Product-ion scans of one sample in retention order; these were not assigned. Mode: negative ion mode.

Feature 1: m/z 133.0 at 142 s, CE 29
m/z,Intensity
114.9,1.3
132.9,100.0

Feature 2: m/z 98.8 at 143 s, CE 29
m/z,Intensity
54.6,4.3
98.8,100.0

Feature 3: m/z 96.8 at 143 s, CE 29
m/z,Intensity
52.8,2.4
96.8,100.0

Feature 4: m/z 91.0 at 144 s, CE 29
m/z,Intensity
89.8,13.5
90.7,100.0

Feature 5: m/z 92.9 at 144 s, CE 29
m/z,Intensity
72.9,0.2
73.9,0.4
92.7,100.0

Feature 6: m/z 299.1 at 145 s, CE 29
m/z,Intensity
88.8,26.6
100.8,17.0
106.8,2.5
112.8,38.9
118.7,70.5
124.8,6.6
130.9,22.2
142.9,63.9
149.0,13.9
160.9,44.6
178.8,100.0

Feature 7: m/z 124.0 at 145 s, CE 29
m/z,Intensity
61.7,100.0
79.5,87.3
103.8,2.5
104.8,7.9
123.7,22.6

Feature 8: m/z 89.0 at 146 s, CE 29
m/z,Intensity
70.9,0.1
88.7,100.0

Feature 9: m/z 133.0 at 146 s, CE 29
m/z,Intensity
114.9,1.1
132.9,100.0

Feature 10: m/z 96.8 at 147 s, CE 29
m/z,Intensity
52.8,2.2
96.7,100.0

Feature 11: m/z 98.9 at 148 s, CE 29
m/z,Intensity
54.6,4.1
98.7,100.0

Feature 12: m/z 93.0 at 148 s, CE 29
m/z,Intensity
73.9,0.1
92.8,100.0

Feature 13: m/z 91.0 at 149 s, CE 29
m/z,Intensity
70.9,0.5
72.9,0.2
88.8,1.2
90.8,100.0

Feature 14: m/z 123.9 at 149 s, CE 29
m/z,Intensity
59.7,2.3
61.8,100.0
79.6,85.0
103.9,2.3
104.8,8.2
123.9,19.5

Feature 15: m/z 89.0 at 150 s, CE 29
m/z,Intensity
87.9,20.0
88.8,100.0

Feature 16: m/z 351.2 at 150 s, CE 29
m/z,Intensity
112.8,9.3
174.9,4.3
231.0,8.1
249.0,100.0
250.1,7.2
267.1,2.6
333.0,21.6
334.2,3.4

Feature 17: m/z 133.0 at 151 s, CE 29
m/z,Intensity
88.9,0.6
114.8,2.5
132.9,100.0

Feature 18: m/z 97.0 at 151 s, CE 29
m/z,Intensity
52.7,2.1
96.8,100.0

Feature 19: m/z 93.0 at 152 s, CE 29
m/z,Intensity
73.0,0.4
92.8,100.0

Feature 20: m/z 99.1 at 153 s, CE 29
m/z,Intensity
54.1,0.4
54.7,4.3
81.0,0.2
98.8,100.0

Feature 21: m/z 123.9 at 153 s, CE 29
m/z,Intensity
61.7,100.0
79.2,24.3
79.8,61.2
104.1,2.2
105.0,4.5
123.9,23.0

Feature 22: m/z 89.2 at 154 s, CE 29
m/z,Intensity
74.9,0.4
88.8,100.0

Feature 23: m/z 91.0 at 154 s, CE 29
m/z,Intensity
89.1,1.3
90.7,100.0

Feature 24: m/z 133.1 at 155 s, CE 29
m/z,Intensity
57.9,0.1
86.0,0.1
88.1,0.5
89.0,0.5
101.9,0.1
103.0,0.1
114.0,0.2
114.9,1.5
115.9,0.1
132.8,100.0

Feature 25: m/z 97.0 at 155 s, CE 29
m/z,Intensity
52.8,2.4
96.7,100.0

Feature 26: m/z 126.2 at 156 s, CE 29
m/z,Intensity
124.9,24.6
125.9,100.0

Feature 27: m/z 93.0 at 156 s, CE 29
m/z,Intensity
91.7,7.0
92.8,100.0

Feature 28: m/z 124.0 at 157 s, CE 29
m/z,Intensity
59.8,3.7
61.7,100.0
79.7,82.5
103.9,3.1
105.0,8.8
124.0,32.0

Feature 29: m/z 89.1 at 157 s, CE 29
m/z,Intensity
87.9,15.8
88.8,100.0

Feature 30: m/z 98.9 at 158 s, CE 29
m/z,Intensity
54.6,4.1
98.8,100.0

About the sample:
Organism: Nicotiana tabacum
Sample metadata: material: leaf; method: LC-MS negative ion mode, Thermo LTQ; strain: White Burley
Title: M-CMV infected Nicotiana tabacum
